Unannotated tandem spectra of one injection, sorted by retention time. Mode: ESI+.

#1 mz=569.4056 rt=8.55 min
vs > 60 %: m/z 569.4014
m 5–25 %: m/z 173.1538	117.0919	231.1968	115.1102	81.0297	233.1755	429.2781	272.1918	566.3971	227.1976	175.1419	214.1498
w ≤ 5 %: m/z 255.2278

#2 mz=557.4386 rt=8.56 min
vs > 60 %: m/z 557.4391
s 25–60 %: m/z 555.3857
m 5–25 %: m/z 117.0898	175.1342	233.1779
w ≤ 5 %: m/z 115.1088	86.0632	173.1505	101.0939	345.2808	202.1455	441.7068	285.1690	341.3326

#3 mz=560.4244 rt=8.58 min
vs > 60 %: m/z 557.4384
s 25–60 %: m/z 117.0901	558.4450
m 5–25 %: m/z 175.1327	233.1739	115.1097	173.1513	311.2911	176.1304	87.0434
w ≤ 5 %: m/z 101.0942	558.3746	202.1343	282.2826

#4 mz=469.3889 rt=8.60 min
vs > 60 %: m/z 469.3862
s 25–60 %: m/z 467.3318
m 5–25 %: m/z 466.5260
w ≤ 5 %: m/z 284.8251	133.0836	254.1279	303.1371	426.9960	349.3390	253.1649	361.1623	449.3974	311.2912	467.4810

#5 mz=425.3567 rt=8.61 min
vs > 60 %: m/z 425.3578
s 25–60 %: m/z 423.3065
m 5–25 %: m/z 423.3396	423.4289	378.3235	205.1032	87.0371	121.1023

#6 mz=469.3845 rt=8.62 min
vs > 60 %: m/z 469.3882
s 25–60 %: m/z 467.3343
m 5–25 %: m/z 153.1321	80.9491	284.8166	171.1402	417.0865
w ≤ 5 %: m/z 173.1351	467.2517	105.0460	183.1179	431.2032	87.0432	214.2202

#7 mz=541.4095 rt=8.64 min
vs > 60 %: m/z 541.4061
m 5–25 %: m/z 283.2773	281.2956	87.0435	228.2032	282.2689	98.9824	199.1362	332.0859	117.0935	204.1311	362.2221	88.0453	218.1241

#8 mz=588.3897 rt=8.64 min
vs > 60 %: m/z 227.2001	586.0519
s 25–60 %: m/z 585.4268	588.3857	558.0156	228.2039
m 5–25 %: m/z 586.4450	311.2952	99.0803	175.1282	183.1747	204.9729	475.9924	117.0904

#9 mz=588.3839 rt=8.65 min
vs > 60 %: m/z 227.2023
s 25–60 %: m/z 588.3845	558.0208	585.4357	586.0480	117.0901	586.4160
m 5–25 %: m/z 310.3135	137.0991	228.2036	585.3730	121.1060	183.1724	303.2178

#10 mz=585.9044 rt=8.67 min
vs > 60 %: m/z 227.2006
s 25–60 %: m/z 558.0147	117.0911
m 5–25 %: m/z 228.2012	585.9067	582.8680	583.4097	345.3566	476.0034	144.0972	222.1525	244.1524	284.8221	415.1287

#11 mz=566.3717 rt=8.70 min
vs > 60 %: m/z 566.3749	227.2016
s 25–60 %: m/z 282.2779
m 5–25 %: m/z 310.3156	133.0819	283.2632	547.3492	389.3511	327.3322	309.2936	204.1353	311.3198	266.1736	309.3225

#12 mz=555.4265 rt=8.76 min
vs > 60 %: m/z 555.4211
m 5–25 %: m/z 227.2014
w ≤ 5 %: m/z 240.0016	124.0855	289.1850	299.2379	507.3455	227.2523	221.1406	233.1853	175.1547	425.8264	175.0926	282.2866

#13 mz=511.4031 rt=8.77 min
vs > 60 %: m/z 511.4024
m 5–25 %: m/z 256.2736	508.5409	133.0888	177.1174	313.2724	264.8214	120.0855	157.1191	282.2760	293.1897	357.2541	465.3706	147.1156

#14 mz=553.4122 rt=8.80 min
vs > 60 %: m/z 551.3704	227.1973	190.1690	296.2630	282.2790	551.4195	511.0464	550.6224	178.1081
s 25–60 %: m/z 535.5239	371.2471	325.2502	271.2216	315.2830

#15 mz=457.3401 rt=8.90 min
vs > 60 %: m/z 457.3457
m 5–25 %: m/z 227.2024	391.1416	183.1738	208.1329	228.1731	455.3205
w ≤ 5 %: m/z 343.1310	188.0797	289.1571	123.1185	152.9923	381.2446	171.0182

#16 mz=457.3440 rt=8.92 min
vs > 60 %: m/z 457.3467
m 5–25 %: m/z 205.1253	153.0034	445.2755	195.1034	289.1600	257.1010	185.1499	171.1354	316.1890	330.3181	454.4138

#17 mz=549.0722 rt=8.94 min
vs > 60 %: m/z 117.0920	175.1324
m 5–25 %: m/z 233.1768	146.1054	108.0869	546.3795	296.2487	291.2116	199.1732	234.1734	204.1518	483.3548	282.2807	367.2668

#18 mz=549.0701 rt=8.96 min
vs > 60 %: m/z 175.1331	117.0908
s 25–60 %: m/z 204.1592	146.1110
m 5–25 %: m/z 108.0875	233.1726	87.0437	291.2158	115.0746	234.1756	137.1104	407.3048	166.1277	350.2613

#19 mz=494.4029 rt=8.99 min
vs > 60 %: m/z 98.9840
s 25–60 %: m/z 435.3615	267.1717
m 5–25 %: m/z 162.9170
w ≤ 5 %: m/z 457.3445	435.3212	437.3633	436.3646	116.9958	160.9925	436.2598	171.0052	283.1600	379.2155

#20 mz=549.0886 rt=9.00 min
vs > 60 %: m/z 117.0903	175.1343
s 25–60 %: m/z 233.1739
m 5–25 %: m/z 137.1061	118.0971	204.1562	251.1958	479.3153	99.0824	190.9110	493.1299	176.1364	121.1116	157.1201

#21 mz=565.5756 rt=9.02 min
vs > 60 %: m/z 310.3114	282.2804
s 25–60 %: m/z 565.5673	309.3273	299.3061	283.2807
m 5–25 %: m/z 562.3442	311.3167	227.2059	131.9583	563.3221	308.3176	563.3825	146.1106

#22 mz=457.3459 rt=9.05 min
vs > 60 %: m/z 457.3434
m 5–25 %: m/z 165.0913	173.0121	155.0209	117.0930	372.9257	289.1382	227.2056
w ≤ 5 %: m/z 455.4214

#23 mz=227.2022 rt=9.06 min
vs > 60 %: m/z 227.2004
m 5–25 %: m/z 211.1712	156.0909	137.1288	200.9669	173.1279	168.1328

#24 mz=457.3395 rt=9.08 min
vs > 60 %: m/z 457.3407
m 5–25 %: m/z 325.2890	328.9015	118.1212	283.1718	409.4261	81.0675
w ≤ 5 %: m/z 121.0154

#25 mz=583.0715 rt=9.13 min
vs > 60 %: m/z 580.8837	580.3903
s 25–60 %: m/z 117.0892	558.0128
m 5–25 %: m/z 227.2003	581.3578	89.0577	282.2819	255.2304	215.1434	564.5795	233.1728	324.2922	235.1664

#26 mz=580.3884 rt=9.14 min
vs > 60 %: m/z 580.3862
s 25–60 %: m/z 175.1353
m 5–25 %: m/z 255.2252	81.0303	215.1434	227.2000	578.4157	310.3119	324.2922	273.1832	117.0903	228.2019	296.2592	282.2822

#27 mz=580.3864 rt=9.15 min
vs > 60 %: m/z 580.3905
m 5–25 %: m/z 117.0893	99.0779	296.2544	389.2570	227.1979	206.1411	284.2944	326.2937	466.3095	195.7960	255.2302	313.2030	328.9717

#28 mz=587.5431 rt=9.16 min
vs > 60 %: m/z 587.5496
s 25–60 %: m/z 558.0233
m 5–25 %: m/z 108.0861	117.0919	532.2535	572.4903	329.9669	393.9695	208.9677	291.2195	186.1297	585.4709	584.4816	456.9889

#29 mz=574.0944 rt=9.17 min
vs > 60 %: m/z 117.0903
s 25–60 %: m/z 186.1190
m 5–25 %: m/z 572.0409	115.0743	309.2232	175.1311	331.2178	176.1392	402.9023	81.0309	157.1152	273.1953	233.1706	390.2638

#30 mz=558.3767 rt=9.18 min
vs > 60 %: m/z 124.0860
s 25–60 %: m/z 87.0451
m 5–25 %: m/z 227.2010	146.1094	117.0907	447.2658	89.0626	554.8473	125.0830	267.1595	505.8613	555.2412	235.1632	255.2266

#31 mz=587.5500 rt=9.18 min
vs > 60 %: m/z 587.5519
s 25–60 %: m/z 586.0459	558.0126
m 5–25 %: m/z 87.0424	175.1337	585.3888	186.1212	543.3530	290.9349	253.7862	309.2327	349.2584	435.2239	99.0817

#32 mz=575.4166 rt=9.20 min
vs > 60 %: m/z 175.1317	117.0896	233.1747
s 25–60 %: m/z 81.0298	575.4151	186.1260	573.3606
m 5–25 %: m/z 572.0286	270.7110	215.1465	331.2247	221.1679	108.0861	573.3983

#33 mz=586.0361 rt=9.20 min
vs > 60 %: m/z 175.1313	558.0170
s 25–60 %: m/z 583.4598	87.0433	157.1051	284.2785	81.0302	233.1752	186.1259	413.9774	486.8434	476.0045	491.4640	318.2998

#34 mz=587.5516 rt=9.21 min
vs > 60 %: m/z 587.5479
s 25–60 %: m/z 586.0508
m 5–25 %: m/z 175.1306	558.0146	584.4553	585.4045	117.0897	455.9922	310.3130	487.5399	163.0970	155.1375	176.1216	204.1289

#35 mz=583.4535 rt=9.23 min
vs > 60 %: m/z 581.4378
s 25–60 %: m/z 583.4532
m 5–25 %: m/z 558.0179	175.1324	581.2708
w ≤ 5 %: m/z 99.0824	117.0908	273.9835	331.7428	243.1507	558.9980	80.9452	272.9279	313.2017

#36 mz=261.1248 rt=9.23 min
vs > 60 %: m/z 176.0229	187.1471	199.1880	259.2441	231.0316
s 25–60 %: m/z 189.0913

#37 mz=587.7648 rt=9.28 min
vs > 60 %: m/z 117.0905	586.0461
s 25–60 %: m/z 175.1339	584.4661	245.9417	558.0092	585.4007	233.1793
m 5–25 %: m/z 176.1467	585.9908	108.1192	351.9583	186.1229	475.9942

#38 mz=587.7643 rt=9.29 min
vs > 60 %: m/z 558.0210	117.0927	586.0363	584.4594	233.1692	146.1139
m 5–25 %: m/z 455.9930	175.1285	334.2569	481.8303	99.0816	565.3722	108.0859	175.1116

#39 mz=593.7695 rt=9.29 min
vs > 60 %: m/z 117.0901
s 25–60 %: m/z 310.3127	81.0294	327.3411	175.1356	215.1390	227.1996
m 5–25 %: m/z 186.1241	157.1069	591.3530	233.1865	309.3275	274.1850	197.1334

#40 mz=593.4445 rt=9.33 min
vs > 60 %: m/z 117.0902
s 25–60 %: m/z 310.3145	175.1341	244.1674	146.1087	186.1193
m 5–25 %: m/z 590.4036	487.3278	118.0913	215.1428	81.0302	352.2569	233.1757	493.6842

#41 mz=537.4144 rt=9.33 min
vs > 60 %: m/z 282.2805	537.4085
s 25–60 %: m/z 299.3023
m 5–25 %: m/z 198.9106	281.2971	283.2825	250.2504	534.5479	133.0884	535.3067	223.0673	371.0923	189.1490	248.9862

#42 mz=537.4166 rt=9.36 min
vs > 60 %: m/z 282.2798
m 5–25 %: m/z 299.3094	87.0405	283.2887	299.0606	254.2474	198.9085	255.2296	157.1142	183.2090	534.3489	300.1947	155.0063	177.1034

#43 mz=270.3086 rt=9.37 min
vs > 60 %: m/z 156.1381	198.0573	158.0946

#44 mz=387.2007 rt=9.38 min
vs > 60 %: m/z 387.1977
s 25–60 %: m/z 385.2519
m 5–25 %: m/z 339.3521	98.1046	385.2183	385.2848	163.1444	385.3530	208.1376	370.3647
w ≤ 5 %: m/z 339.2841	111.0801	134.0766	288.0518

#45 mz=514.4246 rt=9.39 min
vs > 60 %: m/z 514.4290
s 25–60 %: m/z 227.2005	512.5020
m 5–25 %: m/z 176.9633	121.1057	255.2298	512.3898	493.4842	117.0917	300.3350	133.0952	171.0321	339.2861	98.9618

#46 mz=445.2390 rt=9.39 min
vs > 60 %: m/z 445.2449	443.3352
m 5–25 %: m/z 267.2176	235.1659	429.0862	95.0834	396.7564	244.1176	107.9668	139.0626	83.0856	177.1655	360.0266
w ≤ 5 %: m/z 341.1797

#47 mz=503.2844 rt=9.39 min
vs > 60 %: m/z 503.2810
m 5–25 %: m/z 501.3370	501.3935	117.0898	119.0906	165.1622	157.0164	179.1811	83.0838	155.0022	387.1657	499.7902	411.3958	458.2594

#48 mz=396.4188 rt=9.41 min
vs > 60 %: m/z 396.4224
m 5–25 %: m/z 394.2143	225.0122	120.0865	157.1236	241.1086	119.0863	214.2525	200.2051	97.0613	393.0996	312.2671	159.1088	394.3277

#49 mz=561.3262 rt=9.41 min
vs > 60 %: m/z 310.3123	282.2773	559.3798
s 25–60 %: m/z 561.3302	299.3104
m 5–25 %: m/z 281.2918	124.0858	309.3242	283.2722	311.3122	87.0421	395.3781	199.9953	282.0847

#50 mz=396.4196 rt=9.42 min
vs > 60 %: m/z 396.4222
m 5–25 %: m/z 90.9874	200.1920	353.2364	215.1662	117.0900	159.0687	394.2194	362.7625
w ≤ 5 %: m/z 227.2050	137.0937	144.9947	256.2577

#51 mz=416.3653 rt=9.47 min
vs > 60 %: m/z 151.0752	416.3657
m 5–25 %: m/z 150.0672	166.0662	117.0913	371.2336	176.0792	149.0263	150.0971	205.1169	234.2196	152.0848	165.0863	180.0270

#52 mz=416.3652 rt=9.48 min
vs > 60 %: m/z 416.3687	151.0751
m 5–25 %: m/z 152.0810	135.0844	119.0873	177.0887	111.0483	123.0785	191.1063	83.0901	299.1839	162.0723	268.1306	195.1320

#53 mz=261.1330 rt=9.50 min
vs > 60 %: m/z 261.1312
m 5–25 %: m/z 236.0720	259.1189	158.0478	86.0604	234.0803	219.0957	134.0708

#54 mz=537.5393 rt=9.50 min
vs > 60 %: m/z 282.2790
s 25–60 %: m/z 537.5327
m 5–25 %: m/z 281.2899	299.3120	283.2811	87.0437	300.3089	145.0857	403.1851	255.2276	518.4869	199.9082	261.1777	270.2940

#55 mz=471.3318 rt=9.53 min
vs > 60 %: m/z 471.3328
m 5–25 %: m/z 469.2450	116.9978	377.3785	425.2747	454.4087	119.0825	137.0947	199.0001	407.2854	292.2682	171.0018	469.4250	165.0861

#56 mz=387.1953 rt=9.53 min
vs > 60 %: m/z 387.1965
s 25–60 %: m/z 385.3429
m 5–25 %: m/z 97.0641	385.2600	385.3055	109.0642	207.2137	165.1646	329.1737	121.0979	225.0427	279.0107	341.1888	362.1099

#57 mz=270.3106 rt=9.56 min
vs > 60 %: m/z 85.1011	229.2643	268.1074	226.2534

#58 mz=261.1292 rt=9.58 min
vs > 60 %: m/z 261.1309
m 5–25 %: m/z 219.0870	149.0645	150.0525	162.0566	259.1150

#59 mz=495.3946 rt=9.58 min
vs > 60 %: m/z 98.9839
s 25–60 %: m/z 435.3602	267.1713
m 5–25 %: m/z 493.2332	457.3416	495.3922	493.7814
w ≤ 5 %: m/z 116.9950	99.0691	493.4781	415.3407	203.1262	187.0845	281.2982

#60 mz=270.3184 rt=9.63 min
vs > 60 %: m/z 270.3147
m 5–25 %: m/z 251.2347	178.0906	268.2592	254.2097

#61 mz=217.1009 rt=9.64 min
vs > 60 %: m/z 217.1045
m 5–25 %: m/z 201.0998	170.1529

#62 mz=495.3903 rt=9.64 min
vs > 60 %: m/z 98.9837
s 25–60 %: m/z 267.1742	435.3593
m 5–25 %: m/z 116.9945	493.2300	457.3441	436.3740	203.1268	475.3929
w ≤ 5 %: m/z 99.0832	329.3287	170.1973	89.0592	285.1866

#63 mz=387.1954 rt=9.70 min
vs > 60 %: m/z 387.1986
s 25–60 %: m/z 385.2588
m 5–25 %: m/z 341.1949	339.3463	371.2338
w ≤ 5 %: m/z 226.0620	385.2998	339.2298	193.0474	133.1059	151.1062	259.0704	91.0542	177.0864

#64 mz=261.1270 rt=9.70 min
vs > 60 %: m/z 157.0996	259.1476	203.1838	161.0977	191.1352	192.1371
s 25–60 %: m/z 226.2130	247.1575

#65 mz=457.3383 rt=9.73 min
vs > 60 %: m/z 457.3356
m 5–25 %: m/z 307.2139	155.1117	161.0993	455.4699	372.9651	236.2016	421.2334	229.1872	269.0996	411.2733	289.1323	347.1684
w ≤ 5 %: m/z 399.0886

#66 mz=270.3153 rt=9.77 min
vs > 60 %: m/z 270.3119
m 5–25 %: m/z 169.1036	158.1466	254.2458	85.1001	267.8768

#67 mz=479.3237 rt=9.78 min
vs > 60 %: m/z 98.9830
s 25–60 %: m/z 479.3284
m 5–25 %: m/z 435.3604	311.1349	267.1739	116.9954	268.1720
w ≤ 5 %: m/z 228.2251	177.1180	436.3619	87.0441	131.0703	135.0088	476.4095

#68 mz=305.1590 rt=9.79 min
vs > 60 %: m/z 305.1591
m 5–25 %: m/z 303.1431	203.1857	198.0775	259.1405	278.0850	117.0908	182.1193	218.0932
w ≤ 5 %: m/z 303.2577

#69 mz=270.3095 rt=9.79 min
vs > 60 %: m/z 157.0826	235.2041	210.0770

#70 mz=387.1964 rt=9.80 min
vs > 60 %: m/z 387.1977
m 5–25 %: m/z 385.2510	338.3441
w ≤ 5 %: m/z 279.0017	345.0359	168.0510	371.3061	299.0656	225.0441	339.3716	282.0533	342.1786	135.1176	256.1801

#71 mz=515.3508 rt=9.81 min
vs > 60 %: m/z 515.3558
m 5–25 %: m/z 283.2507	402.7109	95.0876
w ≤ 5 %: m/z 397.2863	469.3071	230.1545	345.1437	513.3422	176.9613	410.0237	513.5030	237.1342	427.2560

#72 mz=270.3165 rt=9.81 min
vs > 60 %: m/z 270.3171
m 5–25 %: m/z 85.1021	158.9219	99.1126
w ≤ 5 %: m/z 255.1545

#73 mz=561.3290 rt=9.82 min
vs > 60 %: m/z 559.3812	561.3238	124.0854
m 5–25 %: m/z 282.2807	310.3126	559.5132	515.3196	133.1050	546.5346	558.3801	559.2226	87.0377	472.5469	385.2171

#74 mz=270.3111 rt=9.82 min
vs > 60 %: m/z 270.3135
m 5–25 %: m/z 252.1231	195.1947	213.1061

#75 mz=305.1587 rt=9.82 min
vs > 60 %: m/z 305.1592
m 5–25 %: m/z 303.1499	209.9643	164.0553	303.1008	260.2617

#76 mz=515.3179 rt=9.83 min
vs > 60 %: m/z 512.4937	513.3436	513.4120	267.1720	196.0615
s 25–60 %: m/z 212.1013	121.0710	501.4826	144.0858	117.0857	256.2641	513.5101	85.1009	343.2994

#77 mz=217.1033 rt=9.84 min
vs > 60 %: m/z 217.1035
m 5–25 %: m/z 202.1191	80.9481

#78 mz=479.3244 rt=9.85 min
vs > 60 %: m/z 98.9834
s 25–60 %: m/z 479.3227	435.3621
m 5–25 %: m/z 267.1699	116.9962	256.2740	283.2667	311.1360	477.4364	268.1801	477.4084	117.0898	285.1792
w ≤ 5 %: m/z 87.0446

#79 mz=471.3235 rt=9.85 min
vs > 60 %: m/z 471.3297
m 5–25 %: m/z 155.0110	105.0441	468.2205	175.0988	231.0441	468.3537	314.3423	469.2434	326.8169	415.1932	361.1808	453.2944
w ≤ 5 %: m/z 369.2315

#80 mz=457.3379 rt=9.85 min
vs > 60 %: m/z 457.3418
m 5–25 %: m/z 289.1534	391.3046	455.3255	246.1346	152.9871	201.1801	231.0985	137.0552

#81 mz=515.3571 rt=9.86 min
vs > 60 %: m/z 515.3527
m 5–25 %: m/z 345.1560	190.1694	469.3462	513.3566	512.4682	469.3096
w ≤ 5 %: m/z 103.0348	176.9607	512.0073	216.7939	283.2647	513.7667	219.0865

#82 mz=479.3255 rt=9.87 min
vs > 60 %: m/z 98.9837
s 25–60 %: m/z 479.3254
m 5–25 %: m/z 116.9970	435.3624	87.0437	311.1292	436.3690	477.3028	476.4391
w ≤ 5 %: m/z 476.2961	418.8799	465.3814	477.2320	477.4257

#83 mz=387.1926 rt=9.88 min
vs > 60 %: m/z 385.2574	83.0873
s 25–60 %: m/z 245.0605	257.9517	304.9933	328.0185	160.1251	195.1377	313.1469	385.3107	154.1934	306.0076	339.3467	147.1160

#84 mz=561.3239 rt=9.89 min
vs > 60 %: m/z 559.3793	561.3224
s 25–60 %: m/z 124.0886
m 5–25 %: m/z 282.2814	559.5233	310.3082	125.0832	126.0666	515.3376	130.0901	436.3733	111.1170	422.3013	439.2028

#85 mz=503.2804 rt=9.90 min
vs > 60 %: m/z 503.2876
m 5–25 %: m/z 501.3447	457.2852	501.3759	220.2326	464.1894	399.2411	347.1525	459.2922	284.2662
w ≤ 5 %: m/z 168.0756	223.0844	319.3326	334.2045

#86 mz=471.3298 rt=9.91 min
vs > 60 %: m/z 471.3293
m 5–25 %: m/z 469.3146	301.0801	428.2530	469.2831	177.0895	325.3109	415.2764
w ≤ 5 %: m/z 196.9729	188.0426	307.1099

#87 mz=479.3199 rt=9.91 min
vs > 60 %: m/z 98.9832
s 25–60 %: m/z 479.3264
m 5–25 %: m/z 435.3589	116.9936	267.1722	87.0432	80.9494	311.1366	464.5080	252.0471	352.7115	339.2561
w ≤ 5 %: m/z 417.1545	195.1029

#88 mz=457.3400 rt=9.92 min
vs > 60 %: m/z 457.3411
m 5–25 %: m/z 137.0095	411.6618	114.0811	439.3446	229.0452	412.2772	110.0999	205.1213	237.0614	275.1086	302.1220
w ≤ 5 %: m/z 455.0945

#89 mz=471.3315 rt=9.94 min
vs > 60 %: m/z 471.3257
m 5–25 %: m/z 469.3845	190.9004	468.3059	184.1793	400.2638	468.5274
w ≤ 5 %: m/z 283.2646	423.9250	468.2566

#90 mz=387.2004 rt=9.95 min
vs > 60 %: m/z 387.2011
m 5–25 %: m/z 385.2602	385.2286	135.0639	339.3602	341.1895	121.0952
w ≤ 5 %: m/z 109.0984	290.2106	318.9925	385.3532	371.2316

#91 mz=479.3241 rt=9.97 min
vs > 60 %: m/z 479.3228	98.9840
m 5–25 %: m/z 116.9940	435.3551	436.3638	347.2211	477.3087	124.9372	133.0862	222.1287	100.1192	436.2155	203.0718
w ≤ 5 %: m/z 157.0175

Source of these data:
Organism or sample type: Homo sapiens
Acquired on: maXis
Study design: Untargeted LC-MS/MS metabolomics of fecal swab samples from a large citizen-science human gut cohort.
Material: feces
Extract: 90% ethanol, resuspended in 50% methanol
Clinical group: healthy
Title: AmericanGut3K dataset
Accession: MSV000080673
